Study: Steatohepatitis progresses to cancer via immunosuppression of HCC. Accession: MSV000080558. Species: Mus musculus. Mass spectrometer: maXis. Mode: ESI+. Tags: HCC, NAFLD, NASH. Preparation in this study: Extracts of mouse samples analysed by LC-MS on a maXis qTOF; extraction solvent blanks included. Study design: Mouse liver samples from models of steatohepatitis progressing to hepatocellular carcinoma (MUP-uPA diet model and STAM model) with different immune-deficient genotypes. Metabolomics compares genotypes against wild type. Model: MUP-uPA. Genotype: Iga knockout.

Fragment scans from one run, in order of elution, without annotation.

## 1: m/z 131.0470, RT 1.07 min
86.0928 (28), 103.0517 (100), 112.9629 (5), 113.9632 (5), 121.0012 (4), 121.9618 (6), 131.0466 (93)

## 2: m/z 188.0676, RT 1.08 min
86.0948 (13), 97.9664 (6), 113.9653 (7), 119.0126 (5), 125.9863 (6), 141.0632 (7), 143.1186 (7), 147.1125 (7), 162.9900 (7), 188.0675 (100)

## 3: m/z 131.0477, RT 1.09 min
77.0202 (7), 84.9548 (16), 86.0936 (30), 88.9508 (6), 90.9410 (8), 103.0517 (100), 104.0084 (9), 104.0530 (11), 128.0202 (9), 131.0463 (44)

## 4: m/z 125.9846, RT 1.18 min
84.9569 (100), 95.0596 (6), 98.0572 (10), 98.9727 (6), 102.9656 (18)

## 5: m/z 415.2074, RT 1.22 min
120.0809 (15), 126.0539 (36), 137.0430 (61), 138.0555 (16), 144.0662 (16), 186.0759 (49), 187.1090 (26), 204.0865 (100), 236.9484 (14), 250.1268 (83)

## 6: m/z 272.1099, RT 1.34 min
84.0774 (7), 127.0855 (7), 145.0610 (6), 159.0269 (15), 167.0665 (8), 175.1196 (7), 184.0327 (9), 246.0771 (10), 246.1788 (6), 272.1133 (100)

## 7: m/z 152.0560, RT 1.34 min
128.0163 (8), 132.9565 (7), 134.0432 (4), 135.0278 (11), 137.0153 (6), 141.0225 (5), 146.9727 (9), 149.0093 (5), 152.0542 (100)

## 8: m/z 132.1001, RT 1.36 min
84.9541 (6), 86.0937 (100), 103.0519 (8), 104.0568 (8), 119.0040 (9), 122.0180 (5), 132.1018 (69)

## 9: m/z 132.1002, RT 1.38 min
82.9797 (4), 86.0941 (57), 88.9660 (6), 103.0516 (15), 119.0313 (6), 120.0254 (5), 132.1003 (100)

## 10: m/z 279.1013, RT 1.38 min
84.0427 (18), 104.0512 (31), 120.0788 (35), 133.0314 (47), 150.0556 (44), 214.1428 (23), 216.0740 (22), 242.1384 (25), 262.0714 (17), 279.1029 (100)

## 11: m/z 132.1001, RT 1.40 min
86.0931 (50), 87.0969 (8), 90.9431 (6), 102.9668 (9), 109.0779 (8), 113.9619 (11), 114.9483 (7), 132.0995 (100)

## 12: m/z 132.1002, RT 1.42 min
84.9572 (4), 86.0920 (47), 87.0976 (6), 88.0101 (4), 93.0169 (7), 102.9703 (7), 114.0509 (5), 120.0234 (7), 122.0176 (4), 132.0996 (100)

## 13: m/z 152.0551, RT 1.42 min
84.0794 (6), 99.0026 (4), 102.0562 (5), 106.0627 (5), 135.0305 (12), 135.9919 (6), 137.0264 (6), 143.1119 (5), 146.0257 (8), 152.0563 (100)

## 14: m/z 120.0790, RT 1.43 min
79.0553 (6), 120.0793 (100)

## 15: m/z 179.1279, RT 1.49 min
84.0770 (18), 86.0926 (100), 87.0952 (12), 118.9464 (16), 119.0452 (23), 125.0672 (12), 141.1020 (12), 147.0768 (11), 147.1121 (33), 179.1282 (92)

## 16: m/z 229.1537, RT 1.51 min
84.0802 (12), 86.0913 (10), 110.0681 (9), 116.9842 (8), 130.0851 (7), 133.0867 (7), 143.1147 (8), 212.0914 (7), 213.1178 (8), 229.1557 (100)

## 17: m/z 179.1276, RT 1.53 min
84.0785 (12), 86.0933 (100), 87.0959 (14), 116.0763 (9), 119.0462 (12), 129.0984 (15), 147.1126 (10), 154.9882 (12), 173.0929 (8), 179.1280 (79)

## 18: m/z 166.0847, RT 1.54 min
84.9574 (7), 107.0469 (6), 120.0789 (100), 121.0793 (11), 125.9844 (8), 128.9826 (5), 143.1126 (4), 144.9983 (4), 147.1148 (7), 166.0861 (90)

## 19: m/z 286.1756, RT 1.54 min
84.0771 (16), 129.1017 (14), 131.0795 (21), 153.0403 (100), 159.0782 (15), 169.0948 (21), 186.0918 (13), 187.1056 (27), 213.1165 (14), 215.1387 (23)

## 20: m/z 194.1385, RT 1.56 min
84.0774 (12), 86.0942 (100), 135.0410 (28), 136.0741 (8), 147.1099 (8), 149.9932 (8), 155.0793 (9), 163.1199 (16), 175.1177 (72), 194.1397 (93)

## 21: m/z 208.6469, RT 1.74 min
84.0787 (15), 86.0943 (32), 129.1002 (100), 130.0845 (19), 130.1034 (7), 143.1155 (21), 147.1116 (34), 157.0957 (14), 175.1187 (6), 180.1360 (6)

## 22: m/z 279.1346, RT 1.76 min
84.0775 (17), 86.0943 (26), 110.0701 (13), 116.0684 (38), 119.0479 (11), 129.1003 (23), 130.0818 (10), 136.0742 (100), 187.1069 (20), 279.1350 (57)

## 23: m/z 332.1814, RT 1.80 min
86.0930 (100), 116.0679 (14), 129.1010 (18), 200.1021 (22), 201.0867 (48), 215.1381 (64), 219.0963 (27), 242.1521 (19), 243.1328 (93), 332.1828 (84)

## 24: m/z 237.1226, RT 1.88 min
84.0768 (23), 86.0940 (94), 116.0634 (20), 120.0782 (95), 129.1004 (31), 130.0841 (16), 147.1091 (32), 166.0831 (100), 175.1102 (15), 237.1250 (54)

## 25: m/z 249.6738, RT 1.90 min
86.0934 (100), 87.0960 (4), 112.0850 (4), 116.0689 (4), 158.0916 (6), 175.1178 (35), 199.1797 (91), 200.1822 (13), 227.1747 (33), 228.1789 (6)

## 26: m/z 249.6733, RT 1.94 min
86.0939 (100), 116.0684 (4), 175.1177 (36), 176.1205 (5), 185.0679 (4), 185.1023 (4), 199.1792 (62), 200.1842 (11), 227.1753 (25), 232.0978 (3)

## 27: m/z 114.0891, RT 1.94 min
80.0564 (2), 89.9932 (2), 90.9453 (3), 96.0800 (3), 100.9393 (3), 114.0885 (100)

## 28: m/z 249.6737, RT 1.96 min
84.0777 (7), 86.0940 (100), 87.0986 (8), 110.0702 (9), 147.1086 (9), 175.1188 (29), 199.1792 (55), 200.1829 (6), 227.1747 (17), 231.1084 (6)

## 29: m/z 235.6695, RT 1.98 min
84.0768 (20), 86.0936 (100), 87.0975 (12), 116.0688 (12), 129.1000 (24), 130.0854 (20), 147.1111 (43), 157.1328 (15), 199.1805 (66), 227.1745 (25)

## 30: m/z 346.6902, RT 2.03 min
86.0937 (26), 118.0843 (47), 136.0737 (26), 201.1223 (34), 229.1172 (100), 247.1260 (20), 303.1432 (42), 320.1713 (40), 337.6850 (32), 346.6901 (92)

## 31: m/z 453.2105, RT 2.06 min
86.0946 (33), 120.0788 (86), 136.0743 (25), 177.1020 (100), 178.1051 (20), 205.0966 (37), 255.1415 (19), 276.1368 (25), 343.2070 (24), 453.2141 (71)

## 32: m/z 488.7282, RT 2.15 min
86.0937 (19), 120.0787 (76), 229.1557 (23), 255.1465 (15), 272.1696 (15), 343.2056 (16), 347.1734 (15), 424.6969 (17), 486.2650 (23), 488.7274 (100)

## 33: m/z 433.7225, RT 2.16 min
86.0933 (51), 110.0691 (16), 132.0984 (24), 143.1158 (14), 189.1221 (20), 200.1367 (14), 243.1365 (13), 424.7149 (20), 431.2456 (20), 433.7205 (100)

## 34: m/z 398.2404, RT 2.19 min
86.0937 (100), 169.0951 (16), 175.1170 (26), 199.1794 (89), 227.1742 (78), 285.1558 (23), 298.2158 (22), 384.1874 (20), 396.2077 (14), 398.2404 (63)

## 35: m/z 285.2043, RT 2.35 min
84.0795 (26), 86.0945 (100), 120.0785 (17), 127.0848 (32), 132.1037 (19), 147.1090 (29), 185.1638 (42), 213.1589 (17), 229.1532 (19), 244.1653 (58)

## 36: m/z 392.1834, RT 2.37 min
86.0933 (93), 120.0768 (37), 129.1020 (23), 132.0990 (18), 216.0880 (100), 217.0909 (22), 240.0874 (42), 245.1133 (20), 300.1106 (47), 392.1790 (50)

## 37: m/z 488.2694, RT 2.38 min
86.0942 (54), 116.0675 (22), 129.0986 (31), 143.0800 (19), 143.1166 (28), 215.1374 (33), 485.2233 (21), 485.2560 (20), 486.2855 (66), 488.2696 (100)

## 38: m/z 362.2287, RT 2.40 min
86.0935 (29), 120.0797 (19), 175.1163 (12), 201.1224 (16), 229.1187 (33), 243.1349 (14), 326.7120 (59), 327.2144 (16), 360.1958 (26), 362.2297 (100)

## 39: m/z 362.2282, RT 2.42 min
86.0936 (32), 120.0778 (26), 169.0952 (18), 255.1455 (25), 263.1388 (13), 326.7108 (40), 327.2104 (21), 360.1949 (47), 360.7059 (15), 362.2293 (100)

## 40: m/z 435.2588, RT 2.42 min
86.0931 (29), 185.1641 (70), 199.1069 (11), 204.1334 (14), 213.1579 (51), 227.1023 (20), 318.1760 (14), 329.1821 (100), 329.6830 (26), 435.2602 (13)

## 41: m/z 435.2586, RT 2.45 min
86.0939 (35), 185.1640 (61), 213.1583 (60), 227.1025 (13), 318.1768 (9), 329.1828 (100), 329.6853 (33), 432.7382 (9), 433.2484 (9), 435.2575 (20)

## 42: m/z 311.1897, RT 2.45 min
86.0935 (52), 110.0692 (28), 120.0784 (12), 157.1323 (100), 162.0998 (11), 166.0599 (31), 185.1281 (52), 207.1258 (12), 209.1008 (13), 235.1189 (57)

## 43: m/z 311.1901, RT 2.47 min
86.0934 (40), 110.0699 (11), 120.0798 (8), 157.1325 (100), 158.1355 (8), 166.0619 (12), 185.1271 (49), 207.1235 (8), 235.1179 (33), 311.1917 (10)

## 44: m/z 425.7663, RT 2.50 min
86.0938 (9), 110.0681 (17), 120.0793 (4), 136.0737 (6), 173.1292 (4), 215.1381 (12), 229.1531 (16), 251.1520 (4), 424.2091 (4), 425.7667 (100)

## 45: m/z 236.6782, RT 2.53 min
84.0779 (62), 86.0931 (100), 101.1031 (21), 129.0993 (96), 130.1075 (20), 175.1102 (32), 197.1588 (25), 198.1664 (23), 232.1077 (30), 235.1359 (28)

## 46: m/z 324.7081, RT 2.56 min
86.0934 (100), 120.0792 (40), 129.0995 (20), 147.1122 (17), 191.1151 (13), 199.1788 (73), 204.1335 (46), 227.1747 (30), 275.1722 (19), 324.7074 (33)

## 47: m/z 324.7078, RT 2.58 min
86.0938 (100), 120.0788 (51), 129.1009 (18), 130.0850 (13), 147.1094 (17), 199.1805 (55), 204.1336 (28), 227.1749 (25), 275.1701 (25), 324.7084 (31)

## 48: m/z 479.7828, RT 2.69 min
86.0938 (29), 120.0780 (12), 147.1109 (10), 185.1639 (39), 213.1594 (31), 300.1554 (11), 328.1837 (9), 477.2467 (7), 478.2391 (10), 479.7822 (100)

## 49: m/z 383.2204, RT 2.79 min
86.0942 (30), 104.0511 (28), 120.0799 (24), 129.1012 (18), 147.1126 (16), 246.1777 (14), 260.1026 (26), 299.6867 (17), 374.7114 (18), 383.2209 (100)

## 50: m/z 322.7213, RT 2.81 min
86.0934 (44), 120.0793 (10), 129.1006 (9), 143.1160 (100), 147.1100 (12), 164.0695 (10), 171.1109 (33), 182.0808 (30), 260.1966 (13), 322.7199 (18)

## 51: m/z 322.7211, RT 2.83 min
86.0936 (39), 120.0786 (31), 129.1000 (21), 143.1163 (100), 147.1109 (18), 164.0689 (27), 171.1121 (51), 175.1172 (14), 182.0806 (34), 322.7197 (15)

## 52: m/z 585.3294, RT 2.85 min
86.0937 (37), 120.0766 (12), 129.1026 (17), 185.0541 (11), 230.0772 (52), 230.1494 (23), 300.1910 (25), 343.1620 (27), 529.3324 (10), 585.3305 (100)

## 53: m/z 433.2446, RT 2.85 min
86.0938 (63), 120.0792 (100), 141.1012 (29), 143.1170 (36), 157.1305 (36), 169.0961 (49), 265.1531 (31), 316.1645 (39), 431.2306 (56), 433.2425 (38)

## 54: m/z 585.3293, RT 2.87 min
86.0942 (60), 120.0788 (100), 129.1006 (82), 187.1073 (43), 229.1533 (38), 230.0708 (34), 582.3061 (47), 583.2833 (38), 583.3218 (38), 585.3344 (94)

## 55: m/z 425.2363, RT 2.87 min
84.0410 (29), 86.0930 (100), 120.0788 (42), 129.0998 (99), 136.0736 (82), 173.1275 (43), 215.1364 (33), 226.1217 (46), 279.6999 (37), 423.2475 (53)

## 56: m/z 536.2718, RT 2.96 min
86.0928 (48), 120.0795 (60), 213.1241 (60), 215.1393 (42), 276.1332 (39), 294.1456 (64), 371.1971 (58), 511.7714 (47), 534.2915 (63), 536.2759 (100)

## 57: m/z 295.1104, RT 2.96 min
86.0939 (30), 102.0328 (11), 120.0782 (47), 129.1020 (8), 158.0816 (8), 166.0836 (24), 192.0999 (12), 251.1653 (8), 282.1203 (9), 295.1125 (100)

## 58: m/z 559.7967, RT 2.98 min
86.0945 (31), 120.0767 (23), 131.0801 (39), 159.0766 (30), 217.0797 (20), 275.1682 (17), 445.2731 (20), 557.2743 (22), 558.2817 (23), 559.7971 (100)

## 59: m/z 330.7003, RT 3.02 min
86.0937 (80), 128.1062 (46), 175.1169 (100), 241.1870 (24), 271.1754 (36), 272.1707 (83), 312.6912 (62), 313.1880 (33), 322.1947 (35), 330.7001 (35)

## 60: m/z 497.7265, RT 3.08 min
86.0941 (28), 120.0777 (35), 127.0477 (25), 129.1010 (22), 145.0598 (24), 173.0561 (24), 173.1276 (31), 411.7024 (100), 412.2026 (48), 497.7314 (29)

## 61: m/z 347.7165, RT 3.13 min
86.0934 (100), 110.0703 (24), 132.0994 (81), 178.1344 (17), 203.1402 (24), 223.1551 (28), 233.1486 (8), 251.1506 (32), 282.1690 (35), 302.1631 (9)

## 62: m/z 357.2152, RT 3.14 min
86.0932 (35), 116.0671 (43), 143.0941 (43), 159.0697 (19), 199.1813 (28), 216.1216 (35), 227.1740 (84), 245.1844 (22), 250.1568 (52), 357.2152 (100)

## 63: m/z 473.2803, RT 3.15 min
86.0936 (40), 120.0787 (100), 143.1156 (38), 171.1115 (55), 229.1545 (41), 314.6935 (71), 318.1823 (33), 388.2290 (97), 388.7301 (79), 473.2809 (84)

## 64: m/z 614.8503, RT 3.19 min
86.0938 (26), 129.0993 (22), 155.0793 (13), 201.1225 (19), 229.1131 (19), 502.2645 (18), 605.8415 (13), 611.8125 (13), 613.2973 (19), 614.8516 (100)

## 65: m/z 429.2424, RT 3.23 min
86.0939 (100), 120.0788 (75), 129.0993 (28), 136.0744 (33), 147.1122 (21), 173.1278 (60), 187.1068 (31), 201.1221 (25), 207.1129 (38), 366.1797 (20)

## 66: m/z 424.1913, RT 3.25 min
86.0915 (20), 120.0776 (13), 124.0754 (8), 180.1013 (94), 181.1051 (16), 205.0952 (7), 303.1695 (100), 304.1729 (17), 330.6961 (12), 422.1688 (8)

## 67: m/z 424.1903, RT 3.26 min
86.0935 (19), 120.0796 (19), 129.0999 (12), 180.1003 (87), 181.1059 (11), 303.1716 (100), 304.1729 (17), 330.6969 (10), 422.1816 (9), 424.1842 (9)

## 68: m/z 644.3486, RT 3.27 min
86.0940 (43), 197.1250 (25), 215.1372 (31), 229.1159 (32), 384.1822 (27), 641.3442 (26), 642.3016 (29), 642.3506 (41), 642.8473 (24), 644.3504 (100)

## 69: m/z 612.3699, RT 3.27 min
86.0926 (43), 120.0771 (45), 129.1004 (43), 212.1015 (38), 213.1615 (38), 506.2988 (82), 506.8000 (51), 609.3081 (72), 610.3395 (33), 612.3727 (100)

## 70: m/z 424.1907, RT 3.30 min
86.0930 (13), 116.0681 (4), 120.0793 (8), 124.0747 (9), 180.1014 (100), 181.1050 (11), 211.1545 (3), 303.1693 (51), 304.1723 (8), 424.1866 (5)

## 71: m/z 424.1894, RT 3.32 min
86.0942 (16), 124.0742 (24), 180.1009 (90), 181.1026 (15), 303.1312 (9), 303.1708 (100), 304.1741 (12), 305.1709 (8), 422.2352 (7), 424.1871 (17)

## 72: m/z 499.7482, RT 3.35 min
136.0751 (33), 147.1099 (17), 201.1240 (100), 215.1380 (17), 229.1191 (41), 229.1535 (71), 270.1799 (16), 490.7407 (32), 491.2424 (24), 499.7466 (28)

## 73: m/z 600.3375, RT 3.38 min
86.0932 (60), 120.0784 (43), 173.1273 (51), 215.1362 (71), 217.1199 (43), 229.1586 (67), 597.2958 (42), 598.2993 (83), 598.8367 (55), 600.3392 (100)

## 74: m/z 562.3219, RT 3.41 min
86.0938 (9), 120.0787 (12), 136.0742 (5), 201.1230 (9), 217.1335 (5), 245.1299 (6), 556.7896 (8), 560.2832 (5), 560.7953 (6), 562.3232 (100)

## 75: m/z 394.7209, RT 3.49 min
86.0942 (13), 116.0678 (17), 120.0796 (27), 209.1047 (14), 213.1244 (100), 227.1171 (65), 228.1234 (15), 255.1118 (14), 261.1556 (19), 392.2451 (15)

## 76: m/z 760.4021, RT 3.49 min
129.1010 (23), 229.1515 (28), 279.1345 (25), 418.2244 (25), 757.3395 (26), 757.3862 (53), 757.4421 (36), 758.4263 (80), 758.8674 (24), 760.4021 (100)

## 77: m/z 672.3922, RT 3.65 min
86.0930 (62), 187.0760 (35), 244.1020 (37), 329.1869 (41), 357.1853 (36), 669.2834 (29), 669.3538 (63), 670.3485 (83), 670.8425 (41), 672.3848 (100)

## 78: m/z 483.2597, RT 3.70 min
84.0421 (32), 86.0929 (58), 118.0857 (34), 120.0789 (100), 136.0709 (24), 261.1584 (38), 425.2221 (33), 476.2520 (32), 481.2574 (25), 483.2570 (25)

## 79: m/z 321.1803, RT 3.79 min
126.0888 (45), 136.0743 (45), 148.0750 (40), 150.0901 (44), 168.1013 (100), 178.0845 (48), 196.0939 (44), 293.1884 (33), 303.1690 (50), 321.1838 (94)

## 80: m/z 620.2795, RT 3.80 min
86.0938 (24), 120.0792 (16), 136.0735 (13), 215.1394 (16), 217.1339 (47), 245.1295 (21), 261.0892 (16), 360.1905 (17), 618.3550 (15), 620.2745 (100)

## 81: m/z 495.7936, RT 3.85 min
86.0936 (100), 110.0683 (25), 120.0791 (45), 159.0918 (41), 180.0986 (19), 184.0729 (34), 371.2359 (21), 462.2776 (20), 493.2866 (23), 495.7949 (75)

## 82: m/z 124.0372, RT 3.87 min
100.9438 (5), 124.0378 (100)

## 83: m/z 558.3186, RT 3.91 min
86.0952 (40), 120.0761 (16), 136.0747 (25), 159.0924 (23), 211.1459 (19), 227.1759 (19), 231.0972 (18), 555.2444 (21), 556.2523 (21), 558.3193 (100)

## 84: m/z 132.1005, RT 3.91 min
86.0937 (100), 87.0996 (6), 132.0995 (85)

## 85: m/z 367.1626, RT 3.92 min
191.1093 (5), 251.0769 (5), 252.0957 (9), 270.1102 (34), 351.1847 (6), 351.2309 (5), 359.2349 (5), 365.1887 (9), 365.2268 (7), 367.1646 (100)

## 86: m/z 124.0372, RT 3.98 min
113.9618 (6), 124.0376 (100)

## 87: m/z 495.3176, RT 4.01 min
86.0937 (6), 104.1055 (5), 184.0721 (23), 184.1270 (7), 213.1224 (100), 214.1230 (10), 312.1937 (10), 313.1969 (6), 462.2726 (10), 492.2812 (8)

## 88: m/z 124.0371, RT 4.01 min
78.0291 (4), 99.9461 (6), 105.0306 (4), 114.9608 (3), 118.0308 (5), 124.0385 (100)

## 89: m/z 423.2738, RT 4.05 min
197.1298 (35), 199.1443 (35), 301.1575 (73), 351.2278 (42), 369.2412 (74), 387.2545 (59), 404.2459 (35), 405.2682 (100), 421.2611 (68), 423.2734 (56)

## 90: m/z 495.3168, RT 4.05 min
86.0924 (7), 126.0217 (7), 184.0741 (13), 199.1795 (8), 213.1231 (100), 214.1268 (14), 312.1899 (7), 355.2635 (7), 462.2613 (8), 480.2847 (7)

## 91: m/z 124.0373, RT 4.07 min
83.0573 (3), 99.9358 (4), 104.0291 (5), 112.0279 (5), 124.0368 (100)

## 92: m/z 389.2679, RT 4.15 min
161.1330 (26), 183.1165 (37), 211.1449 (25), 255.2094 (26), 308.2211 (29), 335.2289 (68), 353.2494 (68), 369.2422 (34), 371.2600 (100), 372.2596 (49)

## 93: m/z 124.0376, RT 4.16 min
106.0595 (4), 113.9635 (2), 124.0377 (100)

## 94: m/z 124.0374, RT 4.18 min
78.0304 (4), 80.0341 (4), 80.0462 (6), 84.9558 (4), 122.0924 (7), 124.0373 (100)

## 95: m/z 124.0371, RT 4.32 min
78.0294 (5), 84.9587 (7), 90.9466 (4), 99.9464 (6), 106.0262 (4), 124.0382 (100)

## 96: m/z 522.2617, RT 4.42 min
89.0564 (36), 104.0509 (52), 120.0780 (33), 124.0804 (31), 133.0831 (40), 159.0903 (36), 435.2651 (52), 450.2361 (30), 520.3038 (32), 522.2606 (100)

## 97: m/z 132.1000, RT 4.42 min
86.0665 (7), 86.0930 (75), 90.0495 (5), 90.9443 (7), 113.9608 (17), 115.9590 (5), 132.0994 (100)

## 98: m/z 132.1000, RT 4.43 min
86.0944 (100), 88.0930 (6), 132.0994 (82)

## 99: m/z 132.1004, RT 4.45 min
86.0933 (88), 87.0940 (9), 92.9487 (5), 104.9848 (5), 113.9609 (4), 121.9628 (4), 132.1001 (100)

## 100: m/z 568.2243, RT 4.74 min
393.2096 (31), 411.2216 (54), 412.2216 (14), 429.2316 (28), 447.2421 (21), 509.1881 (16), 527.1990 (66), 528.2018 (25), 545.2103 (100), 546.2123 (26)

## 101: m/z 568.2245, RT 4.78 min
393.2089 (21), 394.2150 (11), 411.2197 (58), 412.2247 (8), 429.2327 (32), 447.2392 (24), 527.1996 (65), 528.2003 (21), 545.2086 (100), 546.2130 (22)

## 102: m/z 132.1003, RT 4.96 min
86.0939 (100), 87.0946 (11), 90.0652 (4), 113.9614 (6), 114.0874 (7), 115.0610 (9), 132.0991 (99)

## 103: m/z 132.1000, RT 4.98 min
86.0671 (4), 86.0937 (74), 87.0925 (5), 99.0026 (6), 113.9595 (4), 132.1007 (100)

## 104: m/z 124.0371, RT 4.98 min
115.9359 (4), 124.0380 (100)

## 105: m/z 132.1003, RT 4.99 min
86.0933 (90), 87.0979 (10), 104.0017 (7), 112.0244 (3), 113.9612 (4), 118.9809 (5), 132.1004 (100)

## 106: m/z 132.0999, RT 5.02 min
86.0568 (7), 86.0933 (58), 112.9875 (7), 132.0998 (100)

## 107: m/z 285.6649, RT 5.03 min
159.1141 (15), 206.1157 (15), 215.1164 (38), 224.1246 (100), 233.1292 (61), 242.1330 (47), 251.1357 (31), 260.1462 (69), 263.1525 (16), 272.1550 (57)

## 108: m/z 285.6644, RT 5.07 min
206.1121 (24), 215.1181 (52), 224.1260 (100), 233.1297 (60), 242.1353 (41), 251.1405 (57), 260.1436 (88), 263.1515 (52), 272.1562 (77), 274.1532 (29)

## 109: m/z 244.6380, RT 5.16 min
191.0857 (22), 205.1092 (22), 206.1147 (49), 215.1180 (34), 223.1159 (95), 224.1233 (61), 232.1210 (35), 233.1288 (45), 241.1241 (100), 242.1366 (55)

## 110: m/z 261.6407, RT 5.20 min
147.1131 (9), 205.1080 (20), 214.1120 (14), 220.0911 (9), 223.1186 (62), 232.1251 (75), 241.1288 (100), 250.1305 (43), 251.1359 (14), 252.7175 (11)

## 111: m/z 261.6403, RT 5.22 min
131.0813 (14), 193.1045 (20), 205.0867 (21), 214.1102 (45), 223.1166 (51), 232.1241 (100), 241.1276 (91), 246.1045 (15), 249.1051 (20), 250.1308 (28)

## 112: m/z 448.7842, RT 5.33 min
355.2608 (39), 410.2538 (29), 419.7653 (27), 428.2691 (29), 429.2280 (61), 437.2689 (60), 437.7734 (24), 446.2788 (83), 446.7834 (28), 447.2417 (100)

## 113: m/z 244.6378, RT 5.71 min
81.0669 (6), 185.1385 (6), 191.1005 (5), 196.0945 (8), 206.1143 (12), 215.1186 (28), 224.1257 (50), 233.0880 (5), 233.1307 (81), 242.1340 (100)

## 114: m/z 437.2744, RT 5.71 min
135.1147 (26), 227.1745 (16), 353.1982 (19), 355.2634 (100), 356.2692 (27), 373.2718 (17), 401.2329 (14), 409.1723 (31), 410.1826 (17), 427.1879 (20)

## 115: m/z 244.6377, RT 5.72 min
185.0948 (8), 186.1364 (7), 196.0925 (9), 197.1096 (9), 206.1144 (11), 215.1198 (10), 224.1245 (65), 233.1286 (71), 242.1344 (100), 243.1352 (18)

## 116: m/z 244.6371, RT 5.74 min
95.0840 (10), 170.0755 (8), 183.2052 (10), 185.0900 (8), 190.0939 (7), 215.1192 (17), 224.1231 (73), 233.1293 (100), 242.1334 (90), 242.9613 (8)

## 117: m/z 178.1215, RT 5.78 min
116.9860 (8), 130.0322 (13), 150.0131 (11), 167.0461 (12), 178.1206 (100)

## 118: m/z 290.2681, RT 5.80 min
151.0480 (8), 165.0547 (8), 206.9713 (9), 210.0977 (9), 242.2452 (13), 254.2500 (11), 255.1815 (9), 272.2548 (18), 278.1496 (16), 290.2702 (100)
